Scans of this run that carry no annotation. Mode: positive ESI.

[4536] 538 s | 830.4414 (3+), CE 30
[359.1530,100]
[230.1148,64]
[358.1748,49]
[1104.6383,36]
[1005.5591,31]
[262.1049,29]
[1462.7545,25]
[1105.6079,24]
[458.2201,22]
[186.1238,21]
[906.4805,20]
[213.0880,20]
[195.0764,19]
[769.4301,19]

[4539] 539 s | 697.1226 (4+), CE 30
[201.0876,100]
[200.1387,51]
[786.0785,24]
[958.7004,21]
[229.1180,20]
[565.8246,19]
[430.2334,18]
[633.3364,18]
[373.7828,16]
[314.2687,16]
[312.4221,15]
[376.8932,15]

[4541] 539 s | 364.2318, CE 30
[152.0572,100]
[115.0764,82]
[97.0654,50]
[123.0803,50]
[101.0602,48]
[125.0595,38]
[99.0452,32]
[231.8360,32]
[109.0646,30]

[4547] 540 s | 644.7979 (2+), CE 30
[148.0598,100]
[244.0933,96]
[357.1429,72]
[219.0975,71]
[229.0813,55]
[246.1098,48]
[470.2276,42]
[114.0555,38]
[553.2598,29]
[101.0718,24]
[258.1102,23]
[102.0552,21]
[133.0603,21]
[231.0978,21]

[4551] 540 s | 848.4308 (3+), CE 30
[185.1290,100]
[276.1345,38]
[216.1354,37]
[284.1971,30]
[277.1163,27]
[825.4366,19]
[203.1037,16]
[611.2987,15]
[231.0945,15]
[2209.6672,14]
[524.2731,13]
[1555.8536,13]
[239.1491,12]
[240.1343,12]

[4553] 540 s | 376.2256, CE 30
[217.1361,100]
[172.1151,30]
[86.0970,20]
[104.0534,18]
[245.1855,8]
[218.1414,4]
[56.0506,2]

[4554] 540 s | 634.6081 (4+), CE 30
[731.4144,100]
[759.4052,80]
[609.8249,44]
[366.2098,42]
[479.2585,34]
[610.3251,32]
[1087.6334,32]
[760.4078,31]
[887.5293,26]
[538.7881,23]
[601.8063,22]
[732.4271,22]
[380.2043,21]
[371.2055,21]

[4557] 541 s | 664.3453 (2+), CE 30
[229.1178,100]
[201.1227,98]
[628.3830,79]
[814.4421,60]
[929.4741,54]
[300.1569,46]
[1099.5701,24]
[930.4546,24]
[1028.5138,23]
[629.3795,20]
[143.1174,18]
[171.1132,18]
[611.3561,17]
[815.4517,17]

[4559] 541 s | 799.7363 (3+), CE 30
[276.1345,100]
[277.1163,94]
[187.1443,89]
[166.0870,83]
[889.5389,56]
[462.2791,54]
[675.3969,51]
[545.3234,50]
[579.3644,47]
[703.3903,45]
[2186.2119,36]
[445.2583,35]
[212.1030,33]
[1511.1490,31]

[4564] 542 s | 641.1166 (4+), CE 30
[771.4413,100]
[770.9300,93]
[919.5134,84]
[183.1495,72]
[920.0131,72]
[613.6848,69]
[613.3488,62]
[211.1459,56]
[920.5154,52]
[762.9199,37]
[614.0170,32]
[921.0244,31]
[771.9328,30]
[708.0668,27]

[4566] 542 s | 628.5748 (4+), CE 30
[250.1199,100]
[207.1126,66]
[227.1019,55]
[326.1740,55]
[226.1183,50]
[2433.9758,40]
[235.1077,36]
[2086.5042,34]
[357.5206,31]
[1088.5526,30]
[1010.5450,29]
[244.1257,29]
[235.3986,26]
[176.6335,23]

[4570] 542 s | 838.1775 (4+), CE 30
[753.0602,100]
[752.7272,72]
[753.3939,58]
[1094.5349,24]
[753.7306,20]
[684.3426,16]
[1002.5232,14]
[1095.5331,13]
[1025.5143,13]
[1017.5254,13]
[1049.2194,13]
[1002.8503,12]
[250.1203,12]
[935.1649,12]

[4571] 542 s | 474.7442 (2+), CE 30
[170.0605,100]
[159.0925,80]
[487.2397,46]
[86.0969,45]
[132.1017,36]
[356.1465,36]
[227.1015,33]
[70.0661,27]
[129.1023,21]
[243.1341,19]
[102.0550,17]
[289.1310,14]
[69.7994,13]
[445.2229,13]

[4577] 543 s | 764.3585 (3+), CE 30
[191.1186,100]
[219.1132,76]
[189.1218,26]
[1315.3685,25]
[2244.2532,25]
[1693.6560,24]
[805.3863,24]
[658.2985,24]
[201.0873,23]
[244.1294,22]
[1933.1605,22]
[1796.3370,22]
[210.4545,20]
[250.1199,19]

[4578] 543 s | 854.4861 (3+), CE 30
[919.5133,100]
[1012.5615,83]
[920.0188,81]
[183.1498,64]
[1012.0589,63]
[1061.6063,58]
[211.1424,55]
[1013.0480,50]
[921.5283,42]
[920.5209,41]
[1167.6604,39]
[1167.1686,38]
[922.0326,36]
[911.0063,35]

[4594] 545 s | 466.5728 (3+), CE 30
[591.2519,100]
[592.2476,22]
[129.1022,19]
[186.1235,19]
[704.3315,14]
[349.1866,13]
[581.2900,12]
[331.1754,10]
[136.0759,9]
[235.1453,8]
[338.6743,8]
[519.2657,8]
[448.2586,7]
[134.0454,7]

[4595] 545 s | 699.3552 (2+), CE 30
[129.1022,100]
[186.1238,71]
[591.2516,61]
[874.4457,54]
[1002.5314,54]
[583.3034,50]
[891.4667,49]
[136.0759,47]
[817.4282,44]
[235.1451,35]
[704.3325,34]
[574.2939,33]
[583.8105,27]
[574.8061,26]

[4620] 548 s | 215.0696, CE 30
[121.0290,100]
[215.0695,82]
[141.0007,38]
[158.0265,20]
[69.0708,9]
[109.1013,9]
[57.0709,5]
[53.0394,5]
[142.0034,4]
[95.0493,4]
[159.0300,4]
[122.0316,3]
[137.0964,3]
[198.1477,3]

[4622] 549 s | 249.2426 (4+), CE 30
[140.1439,100]
[464.4181,22]
[358.3425,20]
[576.5474,15]
[231.0445,12]
[302.2796,11]
[109.1014,11]
[70.6196,10]
[161.0966,9]
[204.1400,8]
[490.4363,7]
[358.8452,7]
[141.1470,7]
[603.5606,7]

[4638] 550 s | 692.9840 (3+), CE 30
[226.1537,100]
[587.3367,72]
[339.2365,43]
[231.0978,32]
[468.2856,28]
[227.1571,20]
[588.3424,19]
[213.0879,18]
[399.2276,15]
[1247.4011,15]
[270.1830,14]
[230.1147,14]
[962.5975,13]
[552.2120,12]

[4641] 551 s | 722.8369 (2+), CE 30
[120.0812,100]
[1050.4950,55]
[217.1331,54]
[1078.4872,46]
[350.1729,37]
[1007.4445,30]
[245.1273,27]
[1094.5042,25]
[1079.4810,25]
[253.1180,20]
[1051.4788,16]
[334.1389,13]
[1095.5007,13]
[1360.5239,12]

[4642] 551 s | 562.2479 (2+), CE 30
[120.0812,100]
[166.0869,86]
[86.0971,57]
[281.1143,45]
[215.1024,25]
[235.1077,23]
[965.6357,16]
[221.0923,15]
[415.1529,14]
[1053.2920,14]
[110.0719,13]
[967.1459,13]
[793.2979,12]
[152.5724,12]

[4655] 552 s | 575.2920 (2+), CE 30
[207.1123,100]
[235.1069,33]
[120.0805,15]
[129.1024,14]
[342.1291,13]
[226.1184,12]
[86.0970,12]
[429.1606,11]
[414.7280,10]
[828.4365,9]
[213.0880,9]
[915.4825,8]
[374.2357,8]
[455.2156,7]

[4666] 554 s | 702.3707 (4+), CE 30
[354.1379,100]
[336.1275,91]
[482.2363,87]
[266.1589,84]
[662.5940,80]
[662.8533,78]
[231.1707,78]
[608.5818,78]
[239.1129,73]
[663.0950,70]
[310.1134,70]
[608.8365,67]
[711.0200,66]
[637.8351,65]

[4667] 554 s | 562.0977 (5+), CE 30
[613.3330,100]
[266.1637,68]
[638.3393,64]
[354.1402,64]
[589.3180,60]
[608.5840,60]
[579.9865,59]
[482.2377,58]
[609.0828,58]
[336.1289,54]
[281.1143,51]
[997.9883,47]
[616.8115,46]
[608.8405,45]

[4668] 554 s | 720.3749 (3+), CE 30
[311.1215,100]
[1178.6732,62]
[1179.6740,43]
[1150.6688,33]
[313.1517,33]
[710.3951,28]
[589.8336,23]
[710.8976,21]
[1151.6638,20]
[745.9173,20]
[312.1294,18]
[1180.6787,17]
[221.1308,16]
[285.1563,15]

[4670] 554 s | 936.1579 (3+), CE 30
[354.1393,100]
[1098.0892,98]
[266.1595,93]
[482.2346,92]
[310.1137,72]
[336.1278,70]
[962.9935,69]
[1163.1252,67]
[1048.5371,66]
[318.1190,65]
[821.7643,64]
[239.1142,63]
[822.0706,60]
[1163.6179,59]

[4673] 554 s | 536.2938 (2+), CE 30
[86.0968,100]
[327.7105,76]
[447.7466,72]
[398.2066,63]
[110.0718,56]
[132.1019,50]
[378.1404,45]
[396.1503,35]
[448.2497,29]
[231.1712,27]
[328.2117,26]
[382.6916,26]
[710.3240,25]
[425.2329,23]

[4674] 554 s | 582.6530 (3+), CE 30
[737.3934,100]
[751.3961,98]
[751.8857,82]
[737.8862,64]
[752.3945,42]
[624.3434,41]
[227.1023,34]
[602.8284,32]
[638.3365,31]
[132.1018,31]
[624.8514,27]
[638.8445,26]
[588.8300,24]
[738.4044,22]

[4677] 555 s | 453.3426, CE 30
[453.3423,100]
[435.3317,52]
[336.2271,15]
[209.1657,15]
[210.1473,13]
[226.1922,8]
[436.3417,6]
[326.2797,5]
[100.1121,5]
[417.3194,3]
[227.1766,2]
[228.1607,1]
[337.2306,1]
[335.2424,1]

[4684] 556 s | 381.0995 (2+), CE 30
[160.0430,100]
[245.0582,28]
[217.0635,18]
[298.0528,16]
[114.0379,13]
[231.0442,13]
[174.0592,13]
[177.0325,11]
[176.0715,8]
[309.1280,7]
[220.0419,7]
[130.0495,7]
[235.0220,6]
[189.0699,6]

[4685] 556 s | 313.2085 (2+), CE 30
[89.0604,100]
[133.0863,65]
[86.0969,47]
[177.1129,17]
[80.0549,17]
[102.0678,15]
[124.0808,8]
[242.1510,7]
[91.0553,7]
[155.0986,6]
[70.3664,6]
[87.0443,5]
[73.0295,5]
[146.0941,5]

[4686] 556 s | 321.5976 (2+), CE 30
[160.0429,100]
[218.0586,26]
[114.0379,25]
[233.0595,20]
[179.0492,17]
[91.0551,17]
[217.0635,12]
[162.0215,12]
[336.0996,11]
[76.0224,9]
[308.0897,7]
[290.0953,6]
[220.0422,6]
[176.0715,5]

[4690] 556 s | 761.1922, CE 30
[298.0527,100]
[231.0443,45]
[177.0327,32]
[130.0494,20]
[235.0219,19]
[176.0714,18]
[217.0636,16]
[527.1232,13]
[295.0735,12]
[297.0893,11]
[160.0429,10]
[145.0611,9]
[473.1204,8]
[265.0303,7]

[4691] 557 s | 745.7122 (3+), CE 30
[295.1306,100]
[290.0992,85]
[403.1417,76]
[971.0038,66]
[272.0880,61]
[935.9954,60]
[971.5166,59]
[201.0868,54]
[516.2340,53]
[957.0099,52]
[385.1365,52]
[914.4832,48]
[191.1187,41]
[935.4739,41]

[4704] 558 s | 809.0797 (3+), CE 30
[276.1342,100]
[277.1151,77]
[199.1814,57]
[917.5588,55]
[212.1031,54]
[804.4723,41]
[216.0966,39]
[445.2827,39]
[231.1082,36]
[691.3899,32]
[1561.8654,30]
[474.3214,29]
[459.2865,28]
[918.5637,27]

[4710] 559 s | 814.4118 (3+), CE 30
[276.1354,100]
[277.1163,77]
[917.5613,61]
[212.1030,56]
[199.1808,42]
[216.0992,42]
[474.3215,40]
[804.4766,35]
[294.1432,33]
[918.5638,32]
[231.1111,32]
[889.5641,30]
[691.3908,27]
[1030.6443,26]

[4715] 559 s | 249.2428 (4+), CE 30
[140.1440,100]
[464.4178,25]
[576.5449,15]
[358.3437,14]
[302.2781,14]
[161.0966,9]
[141.1470,9]
[204.1400,7]
[465.4156,7]
[603.5465,7]
[71.8258,5]
[490.4363,5]
[109.1014,4]
[285.6111,4]

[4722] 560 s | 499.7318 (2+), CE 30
[136.0759,100]
[86.0970,85]
[159.0757,57]
[132.1018,44]
[141.0659,44]
[120.0812,41]
[187.0715,29]
[84.0454,26]
[226.0829,22]
[87.0558,19]
[158.0927,18]
[102.0552,17]
[205.0977,16]
[177.1042,14]

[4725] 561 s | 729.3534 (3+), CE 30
[201.0873,100]
[166.0870,93]
[1856.0596,89]
[1096.7742,72]
[1034.7676,69]
[1772.6720,69]
[1243.1914,67]
[175.7175,63]
[540.6434,61]
[425.7989,59]
[526.1340,57]
[633.2911,57]
[181.0981,53]
[201.9093,51]

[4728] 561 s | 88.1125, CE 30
[70.0662,100]
[72.9987,11]
[56.0502,5]
[72.0452,4]
[71.0692,2]
[69.0707,2]
[60.0813,2]

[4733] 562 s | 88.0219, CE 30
[70.0662,100]
[72.9988,9]
[69.0707,7]
[56.0502,4]
[68.0504,2]

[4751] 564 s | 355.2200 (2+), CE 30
[176.0531,100]
[162.0389,78]
[174.0589,60]
[261.0212,59]
[311.1263,49]
[160.0430,46]
[175.0612,44]
[89.0604,41]
[161.0466,35]
[310.1309,26]
[177.1010,25]
[130.0480,25]
[133.0864,24]
[128.0531,18]

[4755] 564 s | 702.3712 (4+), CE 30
[705.8205,100]
[706.3010,75]
[825.4141,59]
[662.8555,50]
[821.7601,47]
[850.4401,47]
[994.0827,46]
[336.1348,43]
[2548.5723,42]
[292.1013,41]
[822.0731,41]
[197.1278,40]
[859.4256,38]
[778.0716,38]

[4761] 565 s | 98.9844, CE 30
[98.9845,100]
[71.0499,1]
[83.0862,1]
[55.0551,1]
[81.0707,1]
[70.0656,1]
[58.0298,1]
[68.9695,1]

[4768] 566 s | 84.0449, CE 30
[84.0454,100]
[56.0503,22]
[55.0552,20]
[71.9524,1]
[53.0394,1]

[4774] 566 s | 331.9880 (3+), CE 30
[140.1440,100]
[603.5480,20]
[715.6733,20]
[98.9845,13]
[371.8512,11]
[427.9165,10]
[141.1469,10]
[716.6908,10]
[428.4105,7]
[604.5659,6]
[372.3481,5]
[742.6963,4]
[253.1296,4]
[464.4172,4]

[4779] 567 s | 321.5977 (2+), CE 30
[160.0430,100]
[218.0587,26]
[114.0379,24]
[233.0591,19]
[179.0492,18]
[91.0550,15]
[217.0639,15]
[336.0984,15]
[162.0218,10]
[76.0226,10]
[69.8409,9]
[290.0977,8]
[308.0891,7]
[161.0467,6]

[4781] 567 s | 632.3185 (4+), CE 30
[665.3359,100]
[636.8125,52]
[641.7950,45]
[628.3323,43]
[680.6884,43]
[627.8098,41]
[666.3493,41]
[681.0085,40]
[1021.0153,38]
[726.3737,37]
[956.5082,36]
[1020.5204,35]
[675.0142,35]
[550.3093,33]

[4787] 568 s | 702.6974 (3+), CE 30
[166.0855,100]
[290.0990,59]
[272.0884,47]
[1235.6616,36]
[1106.5836,32]
[997.5342,30]
[385.1372,30]
[1363.7195,30]
[993.5165,30]
[864.4640,29]
[201.0879,29]
[237.1245,29]
[403.1401,26]
[1364.7229,26]

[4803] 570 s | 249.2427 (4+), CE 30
[140.1439,100]
[358.3429,24]
[464.4162,24]
[576.5445,15]
[302.2846,13]
[161.0966,12]
[70.3452,12]
[141.1470,11]
[577.5436,8]
[204.1372,8]
[358.8452,7]
[465.4251,7]
[603.5606,5]
[245.7218,5]

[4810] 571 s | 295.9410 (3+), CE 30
[140.1440,100]
[268.9028,16]
[250.8938,16]
[236.8783,15]
[254.8879,14]
[589.5252,14]
[477.4046,11]
[141.1467,9]
[557.5094,7]
[445.3742,6]
[218.8674,6]
[463.3841,6]
[575.5086,5]
[364.8379,5]

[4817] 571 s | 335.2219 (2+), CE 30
[89.0605,100]
[133.0864,77]
[102.0679,21]
[177.1131,21]
[217.0636,17]
[80.0551,15]
[124.0809,13]
[155.0984,9]
[220.0417,6]
[73.0289,6]
[146.0941,5]
[87.0450,5]
[90.0637,4]
[221.1391,4]

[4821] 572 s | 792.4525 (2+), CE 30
[893.5489,100]
[212.1038,90]
[794.4866,69]
[143.1178,59]
[646.8601,58]
[313.1504,56]
[980.5863,47]
[171.1132,46]
[795.4850,40]
[230.1147,39]
[647.3672,36]
[1081.6370,33]
[894.5423,32]
[629.3644,29]

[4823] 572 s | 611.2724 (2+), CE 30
[86.0969,100]
[228.1341,43]
[171.1130,19]
[505.2061,16]
[143.1185,15]
[110.0717,15]
[253.0945,14]
[313.2233,12]
[881.3279,11]
[299.1726,9]
[241.0757,9]
[1108.4573,9]
[679.2418,8]
[608.2162,8]

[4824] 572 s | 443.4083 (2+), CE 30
[140.1439,100]
[714.6605,11]
[602.5196,10]
[696.6367,8]
[141.1467,8]
[715.6506,6]
[746.6755,6]
[584.5039,6]
[575.5086,4]
[728.6630,4]
[557.5052,3]
[445.3743,3]
[152.0571,3]
[697.6403,3]

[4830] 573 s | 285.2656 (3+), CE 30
[140.1440,100]
[357.8301,14]
[463.3852,11]
[575.5074,10]
[141.1465,9]
[557.4927,7]
[445.3743,6]
[123.0803,5]
[167.1068,3]
[464.4173,3]
[601.5266,3]
[84.0812,3]
[113.0602,3]
[358.3299,3]

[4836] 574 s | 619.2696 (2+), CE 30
[86.0970,100]
[228.1342,36]
[171.1127,22]
[505.2062,17]
[143.1190,11]
[253.0913,11]
[679.2423,10]
[110.0719,9]
[313.2251,9]
[897.3147,8]
[1060.4285,8]
[120.0812,8]
[299.1735,8]
[200.1387,8]

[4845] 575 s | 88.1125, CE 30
[70.0662,100]
[72.9988,10]
[56.0501,5]
[69.0707,4]
[60.0818,4]
[72.0452,3]
[68.0504,3]

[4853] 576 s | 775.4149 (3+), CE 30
[985.5154,100]
[225.1221,87]
[985.0150,86]
[920.9701,78]
[859.4263,74]
[921.4736,69]
[243.1332,54]
[864.4359,53]
[1042.0667,49]
[1041.5437,45]
[864.9242,35]
[1042.5604,34]
[986.0104,32]
[982.5023,24]

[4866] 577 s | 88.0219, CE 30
[70.0662,100]
[72.9987,11]
[69.0707,8]
[56.0502,5]

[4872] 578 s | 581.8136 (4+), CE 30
[225.1219,100]
[627.6756,77]
[627.3476,70]
[732.3707,61]
[243.1339,61]
[628.0188,55]
[852.9626,54]
[982.5316,50]
[762.8999,49]
[938.5557,42]
[776.8997,42]
[698.8476,40]
[2086.5042,39]
[415.9643,38]

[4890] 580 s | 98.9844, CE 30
[98.9845,100]
[83.0862,1]
[71.0499,1]
[81.0707,1]
[55.0551,1]
[58.0294,1]
[66.0475,1]
[75.0184,1]

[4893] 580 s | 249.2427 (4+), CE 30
[140.1439,100]
[464.4169,25]
[69.9262,24]
[161.0966,20]
[576.5445,16]
[302.2796,13]
[358.3428,13]
[358.8452,12]
[204.1372,9]
[465.4251,7]
[490.4363,7]
[351.3005,6]
[84.0812,6]
[603.5606,5]

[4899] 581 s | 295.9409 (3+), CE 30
[140.1438,100]
[268.9023,21]
[236.8782,20]
[250.8941,16]
[254.8881,15]
[589.5218,12]
[477.4060,11]
[364.8387,9]
[281.9117,9]
[141.1470,8]
[557.5052,7]
[445.3743,7]
[463.3842,7]
[575.5086,6]

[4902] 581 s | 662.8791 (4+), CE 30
[759.4099,100]
[731.4117,96]
[366.2164,57]
[609.8248,49]
[610.3108,45]
[732.4271,43]
[887.5292,36]
[470.2524,35]
[479.2585,32]
[760.4078,32]
[245.1855,28]
[460.2215,27]
[1087.6334,26]
[199.1061,25]

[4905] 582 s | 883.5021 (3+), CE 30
[759.4155,100]
[609.8072,86]
[731.4129,57]
[887.5292,49]
[610.3251,38]
[1087.6334,37]
[245.1855,36]
[1088.6548,34]
[1000.5950,30]
[1218.6174,30]
[760.4078,30]
[1200.7408,29]
[428.7392,27]
[543.7927,27]

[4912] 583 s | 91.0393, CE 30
[72.0818,100]
[59.0309,41]
[73.0462,33]
[77.0410,22]
[70.0656,12]
[58.0345,6]
[65.0394,4]

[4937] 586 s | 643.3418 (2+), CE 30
[169.1328,100]
[312.1557,41]
[197.1279,29]
[129.1024,14]
[216.1354,11]
[183.1496,11]
[861.4366,9]
[170.1366,8]
[1089.5414,8]
[159.0909,8]
[242.1123,8]
[316.1851,7]
[774.4001,7]
[717.3423,7]

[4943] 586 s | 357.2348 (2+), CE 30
[89.0604,100]
[133.0863,69]
[177.1128,21]
[80.0550,20]
[102.0677,19]
[199.1805,17]
[86.0969,16]
[124.0809,14]
[155.0983,10]
[73.0290,6]
[87.0451,6]
[146.0936,6]
[263.0207,4]
[90.0637,3]

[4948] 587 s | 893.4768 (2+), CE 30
[1123.6432,100]
[1151.6691,59]
[270.1069,55]
[389.1836,53]
[1124.6462,52]
[1145.6097,46]
[185.1646,44]
[417.1807,38]
[1152.6714,35]
[1420.7612,31]
[1539.7899,26]
[1146.6021,25]
[213.1584,25]
[635.3025,24]

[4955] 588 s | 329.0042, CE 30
[98.9845,100]
[174.9932,8]
[176.9903,3]

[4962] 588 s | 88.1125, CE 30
[70.0662,100]
[72.9988,11]
[69.0707,4]
[56.0502,4]
[60.0818,4]
[68.0504,3]
[72.0452,2]

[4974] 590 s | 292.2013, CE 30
[292.2008,100]
[209.1288,14]
[218.1290,5]
[274.1904,2]
[57.0709,2]
[208.1456,1]
[149.0232,1]
[58.0659,1]
[125.0714,1]
[234.8856,1]
[97.0654,1]
[252.8929,1]
[210.1306,1]

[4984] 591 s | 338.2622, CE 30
[292.2008,100]
[293.2030,30]

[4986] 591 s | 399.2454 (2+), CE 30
[89.0603,100]
[133.0863,68]
[87.0450,26]
[69.0342,20]
[99.0443,19]
[58.0659,17]
[155.0711,13]
[122.0648,13]
[177.1132,12]
[140.1440,12]
[111.0443,11]
[144.0786,10]
[219.1225,8]
[131.0710,7]

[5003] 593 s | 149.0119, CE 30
[84.9604,100]
[105.0338,40]
[105.9349,32]
[111.0233,27]
[121.0076,24]
[53.9418,23]

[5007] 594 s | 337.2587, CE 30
[292.2008,100]
[203.0815,10]
[293.2031,9]
[204.0850,3]

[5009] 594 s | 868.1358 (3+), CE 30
[472.2390,100]
[230.1146,88]
[341.1457,69]
[358.1693,68]
[1104.6360,44]
[242.1491,41]
[1576.8441,37]
[1105.6035,33]
[1575.8411,32]
[906.4749,30]
[1005.5649,29]
[213.0887,26]
[243.1329,26]
[769.4166,25]

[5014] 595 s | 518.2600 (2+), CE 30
[159.0909,100]
[226.1538,98]
[129.1024,89]
[357.2519,69]
[170.0607,59]
[136.0760,43]
[130.0650,33]
[285.0851,25]
[132.0804,25]
[260.1958,23]
[535.1784,20]
[400.1134,17]
[72.0812,13]
[244.1656,12]

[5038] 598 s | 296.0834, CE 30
[278.0727,100]
[296.0859,61]
[58.0660,12]
[237.0344,9]
[140.1437,8]
[279.0777,8]
[255.0464,5]
[201.8631,3]
[59.0498,3]

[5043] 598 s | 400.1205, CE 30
[355.0646,100]
[261.0209,60]
[356.0643,10]
[58.0659,5]
[262.0242,4]
[140.1440,3]
[305.0298,3]
[89.0604,2]
[94.0198,2]
[169.0849,2]

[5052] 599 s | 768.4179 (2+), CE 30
[427.2538,100]
[428.2520,27]
[341.1472,18]
[330.1973,15]
[211.1454,14]
[543.2760,11]
[183.1496,10]
[308.1970,10]
[656.3646,10]
[454.2315,10]
[244.1294,8]
[129.1024,8]
[996.4952,8]
[195.1117,6]

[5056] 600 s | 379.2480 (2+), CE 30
[89.0604,100]
[133.0862,71]
[177.1126,25]
[102.0677,13]
[80.0549,12]
[124.0810,10]
[155.0986,9]
[70.7662,9]
[87.0450,8]
[73.0289,6]
[345.1561,4]
[131.0710,4]
[90.0637,4]
[146.0941,4]

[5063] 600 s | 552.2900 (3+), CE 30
[120.0806,100]
[269.1627,45]
[233.1647,38]
[237.1350,20]
[129.1017,16]
[121.0833,10]
[931.4243,9]
[209.1402,8]
[630.3239,8]
[251.1511,7]
[365.2281,7]
[270.1620,7]
[899.3831,7]
[1126.5460,7]

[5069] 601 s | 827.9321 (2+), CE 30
[269.1624,100]
[129.1029,81]
[233.1645,33]
[237.1345,32]
[120.0804,28]
[899.3796,25]
[488.3202,25]
[251.1513,21]
[931.4216,17]
[800.3127,17]
[1167.5470,16]
[1386.6925,13]
[900.4073,13]
[270.1620,12]

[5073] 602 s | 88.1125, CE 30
[70.0657,100]
[72.9987,9]
[69.0707,4]
[71.0692,3]
[60.0818,3]
[56.0502,2]
[72.0817,2]
[68.0504,2]

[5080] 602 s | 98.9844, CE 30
[98.9845,100]
[70.0656,1]
[71.0499,1]
[80.9745,1]
[69.0342,1]
[56.0502,1]

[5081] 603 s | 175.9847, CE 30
[88.0221,100]
[130.0325,85]
[114.9570,24]
[117.9799,20]
[115.9642,12]
[116.9717,10]
[132.9669,9]
[84.9604,8]
[161.9687,6]
[131.0360,5]
[143.9591,4]
[74.9386,3]
[98.9604,3]
[89.0255,3]

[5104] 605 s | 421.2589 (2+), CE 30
[89.0605,100]
[71.0864,82]
[85.1018,53]
[149.0230,53]
[133.0863,44]
[150.0271,41]
[72.0898,27]
[69.0342,23]
[87.0450,22]
[99.0443,22]
[70.4623,18]
[111.0443,17]
[86.1053,14]
[113.0602,13]

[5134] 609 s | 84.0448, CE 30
[84.0447,100]
[55.0552,26]
[56.0503,23]
[53.0394,1]

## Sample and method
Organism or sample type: Homo sapiens
Instrument: Agilent 6545 QTOF
Extract: 80% methanol
Material: breast cancer cells
Strain: MDA-MB-231
Genotype: control (empty vector)
Sample: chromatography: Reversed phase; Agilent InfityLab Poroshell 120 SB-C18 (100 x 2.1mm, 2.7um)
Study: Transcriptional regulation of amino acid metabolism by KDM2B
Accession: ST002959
